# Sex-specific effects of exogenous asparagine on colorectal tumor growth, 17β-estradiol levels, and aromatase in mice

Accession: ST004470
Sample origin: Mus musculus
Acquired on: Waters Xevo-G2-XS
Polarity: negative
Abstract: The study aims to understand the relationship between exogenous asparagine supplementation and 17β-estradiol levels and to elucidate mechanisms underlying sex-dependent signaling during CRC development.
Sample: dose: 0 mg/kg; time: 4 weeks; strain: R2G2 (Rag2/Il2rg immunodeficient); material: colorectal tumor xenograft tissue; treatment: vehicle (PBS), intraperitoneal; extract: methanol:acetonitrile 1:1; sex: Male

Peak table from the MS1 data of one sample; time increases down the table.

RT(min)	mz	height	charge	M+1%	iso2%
0.47	1163.908	1.4e3	-	-	-
0.47	1152.905	1.2e3	-	-	-
0.47	1094.786	9.9e2	-	-	-
0.47	294.987	7.8e3	-	-	-
0.47	116.934	4.8e3	-	-	-
0.47	119.976	4.2e3	-	-	-
0.47	1179.941	3.1e3	1	68	73
0.47	1165.935	2.6e3	-	-	-
0.47	1167.942	2.1e3	1	72	-
0.47	1189.919	1.9e3	1	76	-
0.47	1153.919	1.7e3	-	-	-
0.47	205.054	1.5e3	-	-	-
0.48	923.748	2.8e3	1	72	-
0.48	376.989	2.6e3	-	-	-
0.48	949.762	2.1e3	-	-	-
0.48	1175.796	2.1e3	1	89	-
0.48	942.753	2.0e3	-	-	-
0.48	947.747	2.0e3	-	-	-
0.48	897.733	1.6e3	1	61	-
0.48	408.983	1.3e3	-	-	-
0.48	973.765	1.3e3	1	55	-
0.48	529.315	1.3e3	-	-	-
0.48	963.775	1.3e3	-	-	-
0.48	310.162	1.2e3	-	-	-
0.48	713.141	5.2e3	-	-	-
0.48	653.312	4.9e3	1	34	-
0.48	839.136	4.1e3	1	52	36
0.48	1013.120	3.8e3	1	66	47
0.48	899.750	2.9e3	-	-	-
0.48	758.072	1.7e3	-	-	-
0.48	917.753	1.7e3	-	-	-
0.48	869.162	1.6e3	1	57	-
0.48	147.094	1.5e3	-	-	-
0.48	931.736	1.4e3	1	62	-
0.48	838.098	1.3e3	-	-	-
0.48	828.128	1.3e3	-	-	-
0.48	921.740	1.1e3	-	-	-
0.48	1054.092	1.1e3	-	-	-
0.48	1004.211	9.1e2	-	-	-
0.49	797.126	5.1e3	1	46	29
0.49	781.093	4.4e3	-	-	-
0.49	669.098	3.9e3	1	40	-
0.49	671.539	3.8e3	1	47	-
0.49	295.142	3.3e3	-	-	-
0.49	842.110	3.0e3	1	55	42
0.49	759.062	2.4e3	1	77	-
0.49	617.084	2.2e3	1	59	-
0.49	683.112	2.1e3	-	-	-
0.49	715.557	2.0e3	-	-	-
0.49	671.081	1.9e3	-	-	-
0.49	326.993	1.9e3	-	-	-
0.49	915.087	1.8e3	-	-	-
0.49	236.099	1.7e3	-	-	-
0.49	773.112	1.5e3	-	-	-
0.49	783.092	1.5e3	-	-	-
0.49	684.054	1.5e3	-	-	-
0.49	707.589	1.4e3	-	-	-
0.49	1169.153	1.4e3	1	79	55
0.49	916.079	1.4e3	-	-	-
0.49	405.276	1.3e3	-	-	-
0.49	303.237	1.3e3	-	-	-
0.49	1058.106	1.3e3	1	77	-
0.49	152.027	1.2e3	-	-	-
0.49	447.392	1.1e3	-	-	-
0.49	914.100	1.1e3	-	-	-
0.49	833.078	1.0e3	-	-	-
0.49	739.062	9.9e2	-	-	-
0.49	795.548	9.4e2	-	-	-
0.49	166.043	7.3e3	1	16	-
0.49	557.117	7.2e3	1	32	-
0.49	703.561	5.4e3	1	47	-
0.49	645.520	5.2e3	1	44	-
0.49	691.559	5.2e3	1	49	-
0.49	855.112	5.1e3	1	60	81
0.49	122.037	4.5e3	-	-	-
0.49	725.183	4.3e3	1	58	-
0.49	693.576	4.0e3	1	39	-
0.49	659.502	3.9e3	-	-	-
0.49	673.550	3.9e3	1	46	-
0.49	701.546	3.6e3	-	-	-
0.49	713.547	3.3e3	1	51	-
0.49	623.502	3.2e3	-	-	-
0.49	650.520	3.2e3	-	-	-
0.49	669.518	3.1e3	1	49	-
0.49	170.987	3.1e3	-	-	-
0.49	711.531	3.1e3	1	52	-
0.49	709.519	2.4e3	1	54	-
0.49	651.162	2.4e3	1	44	-
0.49	762.084	2.3e3	-	-	-
0.49	705.575	2.3e3	-	-	-
0.49	207.105	2.3e3	-	-	-
0.49	683.535	2.2e3	-	-	-
0.49	647.533	2.2e3	-	-	-
0.49	704.095	2.1e3	-	-	-
0.49	775.091	2.0e3	-	-	-
0.49	688.067	1.9e3	-	-	-
0.49	727.562	1.5e3	-	-	-
0.49	717.578	1.5e3	-	-	-
0.49	815.073	1.4e3	-	-	-
0.49	813.081	1.3e3	-	-	-
